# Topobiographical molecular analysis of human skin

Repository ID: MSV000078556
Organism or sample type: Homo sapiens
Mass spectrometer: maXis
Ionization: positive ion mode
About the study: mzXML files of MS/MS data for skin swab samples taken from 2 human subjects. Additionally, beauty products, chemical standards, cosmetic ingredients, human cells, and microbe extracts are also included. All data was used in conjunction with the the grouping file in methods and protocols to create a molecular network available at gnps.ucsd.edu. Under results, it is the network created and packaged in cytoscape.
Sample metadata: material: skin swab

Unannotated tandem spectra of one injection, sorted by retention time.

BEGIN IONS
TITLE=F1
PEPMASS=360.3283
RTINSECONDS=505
360.3248 5
164.0767 17
163.0737 100
152.1405 9
113.0601 7
107.0333 8
105.0336 33
END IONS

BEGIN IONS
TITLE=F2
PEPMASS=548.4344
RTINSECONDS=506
543.3911 5
542.8918 22
542.3915 30
541.4194 6
540.9129 30
540.4134 52
539.9142 100
531.9040 5
356.7830 7
347.2827 7
299.2422 6
298.7425 7
291.2159 5
272.7000 5
270.7180 5
270.2221 6
269.7183 12
251.1812 5
243.1736 6
233.1768 12
232.2012 8
231.1952 22
214.1522 6
175.1269 8
174.1588 8
173.1531 23
117.0903 12
115.1127 13
END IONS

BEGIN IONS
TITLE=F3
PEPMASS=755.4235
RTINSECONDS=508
753.4146 8
752.7490 7
752.4163 7
727.4426 7
701.4785 9
692.2794 6
666.4417 8
514.5007 8
454.7770 7
368.2879 11
367.1445 6
366.1375 34
365.1355 100
302.7153 7
277.9142 7
275.1799 7
255.2294 7
227.2009 8
189.0127 7
177.0874 7
173.1541 8
163.0760 8
132.9872 8
117.0930 8
105.0718 8
END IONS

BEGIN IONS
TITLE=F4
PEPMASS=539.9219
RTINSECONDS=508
414.8355 9
405.3226 7
356.7808 15
347.2786 14
328.2615 9
327.7628 14
309.2314 12
301.7208 9
301.2156 15
299.2419 12
298.7405 33
291.2194 9
289.2368 25
270.7164 10
270.2246 18
269.7172 40
243.1748 28
241.2008 18
233.1726 26
232.1941 9
231.1956 37
214.1563 24
185.1343 9
175.1336 12
174.1580 19
173.1527 100
117.0916 29
115.1119 57
END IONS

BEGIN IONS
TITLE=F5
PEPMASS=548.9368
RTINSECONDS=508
543.8983 4
543.3920 5
542.8890 20
542.3904 29
541.4198 6
540.9162 20
540.4144 56
539.9132 100
347.2810 4
330.2380 4
327.7591 8
301.2194 4
299.2396 5
298.7393 12
289.2348 9
272.1981 9
270.2216 7
269.7189 12
243.1764 8
241.2043 4
233.1754 12
231.1936 19
214.1560 7
185.1312 5
174.1572 6
173.1532 36
117.0918 15
115.1118 16
END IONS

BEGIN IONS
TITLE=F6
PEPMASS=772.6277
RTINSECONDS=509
757.5950 88
756.5848 100
755.5816 79
736.8622 74
457.3754 68
413.2578 62
366.1468 79
359.7570 71
300.2884 71
291.2246 59
260.9369 65
239.1493 62
237.1305 62
115.0730 62
END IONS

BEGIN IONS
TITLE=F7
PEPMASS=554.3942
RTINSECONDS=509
552.4050 26
552.0170 4
551.9050 55
551.4052 100
550.9025 54
543.8948 5
543.3913 17
542.8892 21
542.3878 14
429.2818 4
372.2451 5
347.2685 5
301.7218 4
301.2180 12
273.2064 4
272.7022 10
272.1994 10
243.1771 14
232.1969 4
231.1950 7
214.1547 8
185.1358 8
174.1582 5
173.1536 15
115.1109 17
END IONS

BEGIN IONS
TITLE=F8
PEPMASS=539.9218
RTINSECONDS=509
407.2878 9
405.3209 14
356.7885 10
347.2821 8
328.7550 8
328.2646 16
327.7639 14
301.7184 10
299.2391 19
298.7387 28
291.2193 14
289.2365 27
272.1955 33
270.2185 20
269.7189 36
251.1861 8
243.1779 20
241.1998 11
233.1737 44
231.1956 66
214.1553 25
212.1773 8
185.1338 9
175.1298 27
174.1573 19
173.1544 100
117.0905 34
115.1106 40
END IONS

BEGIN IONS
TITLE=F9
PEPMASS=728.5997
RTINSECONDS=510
725.5112 48
711.5529 100
598.2434 42
553.8740 42
545.6556 42
459.2822 42
435.7525 42
416.2580 46
385.3723 44
353.2216 52
341.3386 44
340.9032 46
338.1050 40
337.0995 92
335.2590 46
329.2036 48
324.2158 44
283.2692 40
244.1746 54
233.1747 44
177.1138 71
161.1118 42
135.0979 42
125.0970 40
121.1046 40
118.0976 56
115.0815 46
90.0637 40
END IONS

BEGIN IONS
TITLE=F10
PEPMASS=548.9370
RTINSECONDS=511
543.3935 10
542.8894 21
542.3900 30
541.4167 6
540.9152 29
540.4146 55
539.9128 100
385.8070 5
356.7795 6
347.2787 6
330.2386 5
327.7578 5
301.2190 6
299.2399 7
298.7407 12
289.2368 9
272.1950 8
270.2197 6
269.7188 19
243.1769 5
233.1731 8
231.1954 14
214.1531 9
175.1323 5
174.1574 5
173.1533 37
117.0912 12
115.1118 21
END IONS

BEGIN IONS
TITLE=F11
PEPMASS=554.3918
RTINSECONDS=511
554.3847 37
552.4126 16
551.9097 44
551.4041 100
550.9041 51
543.9000 4
543.3926 17
542.8933 21
542.3904 9
429.2896 3
371.2435 4
362.1444 3
330.2399 7
301.2177 6
289.2387 6
272.7023 5
272.2003 3
243.1737 8
233.1713 4
232.2059 3
231.1965 5
215.1634 3
214.1557 7
185.1346 6
174.1515 4
173.1542 11
115.1119 5
END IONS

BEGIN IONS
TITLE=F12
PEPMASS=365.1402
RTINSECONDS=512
365.1361 100
363.2674 2
299.9409 2
247.1383 2
243.0947 5
230.8840 2
219.8594 2
215.1826 2
212.9805 2
197.0394 2
195.1218 2
192.9362 2
181.1988 3
165.0855 2
155.1421 2
145.0690 2
141.1128 2
END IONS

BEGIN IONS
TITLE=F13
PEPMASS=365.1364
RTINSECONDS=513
365.1355 100
347.3282 1
243.1118 2
192.9446 2
159.9684 1
END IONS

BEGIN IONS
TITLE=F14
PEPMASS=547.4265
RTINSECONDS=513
547.4203 9
545.3724 7
543.3903 4
542.8967 8
542.3936 15
541.9183 5
541.4133 5
540.9156 20
540.4148 26
539.9135 100
538.9016 3
506.9083 4
327.7659 4
306.8878 4
298.7392 8
272.1948 5
269.7159 7
261.2039 4
243.1791 5
241.1993 5
233.1787 7
231.1959 9
185.1353 4
175.1320 8
174.1578 11
173.1535 25
117.0925 8
115.1104 9
END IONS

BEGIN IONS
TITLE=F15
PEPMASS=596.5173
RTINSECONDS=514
596.5106 100
594.4549 7
593.4907 7
581.5009 7
580.4879 31
579.4828 63
568.4131 7
512.8342 7
491.4305 10
481.3310 7
423.3670 9
413.0119 7
385.3704 12
365.1356 8
327.1989 12
301.1577 6
297.3108 12
283.1759 7
277.9211 8
248.2491 7
226.9460 6
221.1399 8
177.1091 12
141.1153 9
136.0844 9
133.0857 26
129.9873 8
111.1216 8
END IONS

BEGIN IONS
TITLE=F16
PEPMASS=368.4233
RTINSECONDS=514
368.4251 100
366.1405 14
365.1531 1
324.3273 1
323.0074 1
304.7913 1
257.1582 1
158.9616 2
141.0669 2
END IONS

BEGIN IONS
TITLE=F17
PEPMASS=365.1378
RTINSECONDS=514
365.1364 100
350.2356 3
348.3183 3
276.8913 3
243.0981 3
195.1219 3
END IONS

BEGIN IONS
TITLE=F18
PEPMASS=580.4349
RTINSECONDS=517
578.4445 58
577.9479 100
577.8651 17
577.4463 77
572.4119 13
571.9082 30
571.4073 23
570.4240 12
569.9373 12
569.4385 63
568.9286 38
544.4072 12
541.8820 12
532.2617 11
465.3268 14
441.3066 12
386.8140 12
359.2670 14
330.7531 17
307.7449 12
269.7214 14
268.2227 12
257.2089 14
232.1907 12
231.1963 21
215.1427 12
173.1492 12
117.0982 16
END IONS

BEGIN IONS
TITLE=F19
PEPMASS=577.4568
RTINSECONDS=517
571.9036 17
571.4074 26
570.4372 14
569.9357 26
569.4333 48
568.9318 100
547.9573 6
429.2779 9
405.3252 8
356.7932 11
327.7667 10
302.2210 6
301.2175 10
299.2453 10
298.7385 18
289.2361 8
272.7121 6
269.7173 28
243.1747 8
233.1773 26
231.1958 22
203.1645 6
173.1533 42
129.9872 7
117.0903 13
116.1143 6
115.1112 17
101.0955 9
END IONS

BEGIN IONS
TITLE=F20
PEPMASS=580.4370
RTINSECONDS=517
580.4285 100
578.4497 44
577.9492 73
577.4493 44
572.4171 9
571.9079 15
571.4073 20
570.4357 10
569.9387 21
569.4329 42
568.9344 15
563.3757 7
505.3335 9
365.2953 7
347.2699 7
330.2351 8
309.2186 7
301.2162 11
289.2350 7
272.7005 6
272.2034 10
270.2258 6
269.7157 8
231.1913 13
174.1573 6
173.1538 17
117.0886 11
115.1122 16
END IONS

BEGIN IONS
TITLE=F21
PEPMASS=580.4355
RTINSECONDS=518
578.4516 47
577.9475 100
577.4469 63
572.9194 10
572.4114 10
571.9185 17
571.4102 18
570.4376 5
569.9387 29
569.4362 48
568.9307 32
405.3240 5
313.1938 5
301.2163 8
298.7384 11
289.2392 6
273.1958 7
272.6981 6
269.7203 10
241.1949 8
234.1791 5
233.1722 13
231.1967 10
214.1548 8
185.1353 6
173.1537 29
117.0916 11
115.1117 13
END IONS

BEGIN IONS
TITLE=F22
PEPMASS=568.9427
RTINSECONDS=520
414.8251 12
357.2820 12
356.7846 15
347.2735 11
328.2650 20
327.7609 22
309.2285 12
301.2164 29
299.2411 21
298.7386 32
291.2173 12
289.2382 29
272.1976 20
270.2212 13
269.7202 44
243.1726 17
241.1982 14
233.1755 32
232.1913 19
231.1960 60
215.1616 22
214.1544 15
175.1309 16
174.1583 16
173.1537 100
117.0918 22
115.1121 47
101.0975 12
END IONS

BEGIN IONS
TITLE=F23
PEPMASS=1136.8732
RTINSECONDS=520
1136.8611 100
1134.7433 3
1091.8571 4
685.4373 4
529.8243 4
524.3880 4
426.1693 4
207.9359 4
173.1516 5
123.9400 4
117.0844 4
115.1093 4
END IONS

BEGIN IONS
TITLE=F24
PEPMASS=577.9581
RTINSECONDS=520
577.9495 100
572.4120 7
571.9114 10
571.4115 17
570.4357 6
569.9371 26
569.4346 50
568.9330 69
356.7792 4
330.2365 4
328.2662 4
327.7607 7
301.2175 6
298.7394 13
289.2356 7
272.1969 6
270.2206 6
269.7191 14
241.1978 4
233.1743 9
232.1952 4
231.1941 12
214.1542 5
175.1320 7
174.1573 4
173.1535 26
117.0904 13
115.1107 16
END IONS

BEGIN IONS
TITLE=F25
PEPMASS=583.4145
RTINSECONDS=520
581.4305 29
580.9286 51
580.4273 100
579.9265 67
572.9097 5
572.4153 11
571.9155 17
571.4142 16
371.2397 3
369.2677 2
359.7596 2
330.7374 3
302.2244 3
301.7183 4
272.2013 4
243.1757 3
233.1787 3
231.1956 4
214.1545 7
175.1376 3
173.1539 10
117.0909 4
115.1117 6
END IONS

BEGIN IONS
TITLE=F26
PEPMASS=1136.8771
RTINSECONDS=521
1136.8608 100
1120.8468 2
544.3076 3
543.2996 3
488.7876 4
479.3612 4
290.2386 3
289.2387 4
254.9979 3
232.1939 6
173.1526 6
117.0910 4
115.1125 4
END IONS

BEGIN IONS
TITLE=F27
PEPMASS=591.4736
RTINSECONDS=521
589.9431 35
589.3746 100
588.8853 65
588.5325 42
588.4107 100
587.9096 63
583.9320 37
583.4567 96
582.9483 100
580.8996 39
579.9045 79
569.4433 37
565.0620 42
420.8547 40
379.8002 37
358.2092 37
320.8634 35
314.2277 39
309.1977 40
280.1861 46
233.1947 39
228.0590 37
211.0236 35
201.0842 33
173.1517 88
151.1172 39
149.1319 37
117.0888 33
END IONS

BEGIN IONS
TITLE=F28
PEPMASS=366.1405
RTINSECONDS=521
366.1390 100
320.0732 10
301.1955 10
282.3133 10
257.2506 10
243.0984 8
231.0592 10
184.8972 10
151.0977 12
149.0227 10
117.0716 11
END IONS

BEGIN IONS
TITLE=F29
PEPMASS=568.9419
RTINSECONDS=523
568.9343 100
463.3698 8
443.8441 7
405.3238 12
385.8039 8
356.7854 9
347.2779 9
327.7640 19
301.2166 12
299.2417 15
298.7416 26
291.2148 9
290.2351 9
289.2372 15
272.1978 17
270.2196 21
269.7184 32
243.1753 15
241.2034 9
233.1759 25
231.1970 34
214.1584 12
175.1335 11
174.1572 11
173.1536 85
159.1371 7
117.0908 23
115.1113 31
END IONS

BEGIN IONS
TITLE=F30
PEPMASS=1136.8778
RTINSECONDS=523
798.9915 49
579.4199 49
495.7926 56
481.3694 49
368.7845 56
337.1003 51
173.1575 51
157.1195 56
117.0909 100
115.1095 90
END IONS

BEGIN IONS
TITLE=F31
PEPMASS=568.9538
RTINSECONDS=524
463.3628 10
438.3419 10
407.2961 17
405.3294 14
347.2776 19
327.7601 10
301.2215 9
299.2431 11
298.7394 32
291.2130 12
289.2353 24
278.7234 10
272.1984 22
270.2201 13
269.7191 25
250.2001 10
247.1911 9
241.2042 13
233.1751 27
232.1971 9
231.1967 43
214.1549 17
185.1328 8
175.1339 12
173.1531 100
117.0905 29
116.1144 18
115.1113 43
END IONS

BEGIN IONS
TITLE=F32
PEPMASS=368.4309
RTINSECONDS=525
366.1373 100
365.1395 5
324.3176 16
305.2491 10
244.0969 9
156.1440 8
148.9545 9
129.0526 8
96.0895 9
END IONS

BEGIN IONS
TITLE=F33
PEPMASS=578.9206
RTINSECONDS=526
578.9203 27
576.9474 17
576.4372 23
572.9214 8
571.9103 25
571.4127 26
570.9372 11
570.4313 11
569.9422 20
569.4366 54
568.9317 100
414.8192 10
349.2506 8
348.2917 8
327.7587 9
299.2488 11
298.7409 15
290.2407 9
289.2362 13
272.1975 11
269.7234 8
233.1722 9
231.1961 22
175.1331 16
174.1578 8
173.1532 35
117.0905 18
115.1138 23
END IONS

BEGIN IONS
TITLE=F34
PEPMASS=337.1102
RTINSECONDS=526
337.1053 100
200.8606 3
198.1823 3
192.9388 3
187.9209 3
165.9320 3
106.0318 3
END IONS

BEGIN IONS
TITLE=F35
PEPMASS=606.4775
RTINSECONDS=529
604.9245 16
604.4666 19
604.4283 18
603.4222 24
601.4265 17
600.4271 20
598.9628 25
598.4573 100
597.9568 93
568.9247 17
546.8130 15
529.4044 28
488.8885 15
427.3070 15
395.7926 19
387.2679 19
385.8021 19
370.2824 14
359.2559 22
357.2877 16
356.7843 17
298.7367 17
243.1816 17
233.1702 28
214.1510 14
173.1537 19
115.1111 36
97.0626 15
END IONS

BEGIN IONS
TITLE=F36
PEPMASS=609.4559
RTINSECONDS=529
609.4474 84
607.4697 42
606.9712 100
606.4671 69
601.4282 9
600.9379 12
600.4338 12
599.4759 9
598.9509 14
598.4548 26
597.9559 33
584.1143 7
529.4047 12
486.3904 7
429.2861 8
405.3160 7
327.7575 7
301.2120 12
299.2378 7
289.2467 7
269.8730 7
234.1732 9
233.1749 9
231.1964 20
173.1521 8
117.0930 9
115.0762 7
97.1311 7
END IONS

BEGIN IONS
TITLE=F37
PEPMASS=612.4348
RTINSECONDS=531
612.4285 37
610.5344 4
610.4471 20
609.9476 74
609.4481 100
608.9465 100
601.4424 7
600.9307 9
600.4316 7
561.4019 4
529.4097 5
445.3109 4
429.2846 4
424.3701 7
423.3603 8
359.2583 4
330.2450 4
301.7164 6
301.2185 7
272.1962 8
243.1788 6
233.1679 4
231.1944 5
214.1555 6
185.1350 4
174.1552 3
173.1515 11
115.1119 4
END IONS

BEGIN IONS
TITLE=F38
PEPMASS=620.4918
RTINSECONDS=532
620.4854 100
618.9562 9
618.4911 7
618.4358 20
617.9324 19
617.4311 26
616.9365 24
612.4838 11
608.4066 7
597.9542 7
577.3783 6
537.1122 6
536.8358 7
536.4259 7
524.2154 6
482.2342 7
474.8406 6
464.3714 8
381.3245 6
365.1318 10
310.1914 7
307.2431 6
251.1866 6
249.0297 6
231.1914 13
173.1511 8
117.0901 11
115.1094 6
END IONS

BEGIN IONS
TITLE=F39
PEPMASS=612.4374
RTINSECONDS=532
610.4515 29
609.9484 58
609.4485 100
608.9468 91
608.4157 2
603.4247 2
601.9398 3
601.4359 8
600.9363 11
600.4337 9
529.4106 3
505.3409 3
487.3217 3
445.3112 2
429.2862 3
371.2412 2
330.7392 3
301.2154 4
272.7004 3
272.1943 4
243.1765 7
231.1956 3
214.1546 6
185.1351 2
174.1604 3
173.1541 11
117.0916 3
115.1109 6
END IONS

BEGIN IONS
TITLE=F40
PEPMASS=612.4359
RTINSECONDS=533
610.4476 20
609.9506 58
609.4480 100
608.9469 75
601.9318 3
601.4409 8
600.9371 10
600.4332 9
543.3761 3
487.3184 2
429.2832 2
369.2588 2
330.2356 4
301.7225 3
301.2184 4
272.7006 2
272.1981 5
243.1738 5
233.1770 2
231.1939 3
214.1563 7
185.1343 3
173.1537 17
115.1118 4
END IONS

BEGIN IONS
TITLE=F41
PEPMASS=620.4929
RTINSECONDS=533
620.4858 100
618.9348 11
618.4439 19
617.9394 15
617.4742 8
617.4261 15
616.9267 17
612.9612 8
612.8034 6
612.4785 17
611.9735 11
609.4213 12
597.9706 8
446.8162 6
422.8311 6
420.8629 6
379.2850 6
351.2817 7
347.2808 6
341.9028 6
338.7303 6
310.7133 6
298.7335 6
251.1614 6
247.1758 6
191.1646 6
173.1557 11
115.1127 10
END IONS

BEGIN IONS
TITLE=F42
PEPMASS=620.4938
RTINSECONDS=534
618.8954 34
618.4388 72
618.2919 30
617.9326 100
617.4277 98
616.9375 64
612.4742 59
611.9775 34
608.9232 42
585.8932 32
536.8582 26
500.7359 24
487.3421 26
481.4088 26
463.4117 24
428.8493 30
367.2432 28
337.0982 24
309.7080 26
277.9108 25
271.2103 26
269.2200 24
251.0383 31
231.1945 36
175.1402 27
173.1547 27
120.0872 26
115.1080 28
END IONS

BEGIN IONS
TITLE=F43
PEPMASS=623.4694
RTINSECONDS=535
623.4617 42
621.4923 29
621.4248 9
620.9845 51
620.9134 10
620.4827 100
619.9783 7
612.9771 7
612.4485 7
611.9786 13
611.8779 7
603.4571 6
547.7755 7
518.8436 7
485.9649 7
453.2477 7
405.3190 6
385.2514 7
370.7874 6
327.2407 6
302.2520 6
301.2194 6
298.7435 8
233.0852 6
231.1971 8
220.1629 6
119.0849 6
115.1093 7
END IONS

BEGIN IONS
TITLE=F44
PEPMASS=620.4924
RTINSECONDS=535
618.4169 67
617.9343 74
617.4360 64
616.9327 100
611.9761 41
608.4207 27
600.4193 32
486.8639 27
435.7983 32
412.3087 33
365.1394 32
343.2235 26
336.2755 24
331.9438 26
289.0810 24
281.1785 24
280.2686 27
252.1641 26
247.0756 32
245.0764 26
231.1920 27
206.2393 29
173.1557 83
153.1254 29
115.1157 27
107.9667 27
100.0845 31
END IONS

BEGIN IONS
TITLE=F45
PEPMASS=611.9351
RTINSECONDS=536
609.9490 42
609.4477 100
608.9459 87
608.8779 2
601.9318 3
601.4326 3
600.9338 8
600.4355 8
427.3090 3
359.7533 2
301.2172 4
289.2361 3
272.6969 2
272.1954 5
243.1745 2
231.1984 3
214.1555 8
173.1529 8
117.0909 3
115.1124 2
END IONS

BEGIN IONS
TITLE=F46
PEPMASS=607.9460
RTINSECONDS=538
605.9671 26
605.4611 18
602.4476 10
601.9429 13
600.9332 18
600.4254 33
599.4554 13
598.9622 24
598.4557 62
597.9562 100
427.3027 10
425.3171 9
405.3182 10
385.7941 10
356.7829 10
311.2231 12
307.7414 12
298.7419 16
289.2388 10
269.7210 10
233.1735 22
231.1937 20
175.1347 12
173.1544 59
117.0910 26
115.1124 24
115.0735 10
END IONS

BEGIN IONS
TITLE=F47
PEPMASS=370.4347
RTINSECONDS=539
370.4297 7
368.4229 100
368.3430 3
368.1633 3
324.3322 4
284.9044 4
152.9655 3
END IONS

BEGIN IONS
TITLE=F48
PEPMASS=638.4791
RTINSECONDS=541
638.4703 77
636.4931 50
635.9916 100
635.4885 85
631.4736 6
627.9987 7
627.4797 18
626.9725 13
572.6633 7
485.3521 9
386.7948 6
365.7859 6
359.9536 6
356.7845 7
330.7417 5
311.2195 6
299.2458 5
298.7343 10
270.2227 6
256.2249 5
233.1736 12
232.2030 6
231.1964 11
176.1628 6
175.1393 5
173.1542 25
117.0876 10
115.1099 11
END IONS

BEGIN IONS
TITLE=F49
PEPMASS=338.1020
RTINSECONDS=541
296.2919 83
127.1110 100
END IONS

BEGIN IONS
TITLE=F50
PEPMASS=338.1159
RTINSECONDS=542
319.2843 83
142.1220 79
129.9896 100
END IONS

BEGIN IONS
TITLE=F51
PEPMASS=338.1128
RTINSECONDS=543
336.1410 100
305.2044 96
149.1295 79
END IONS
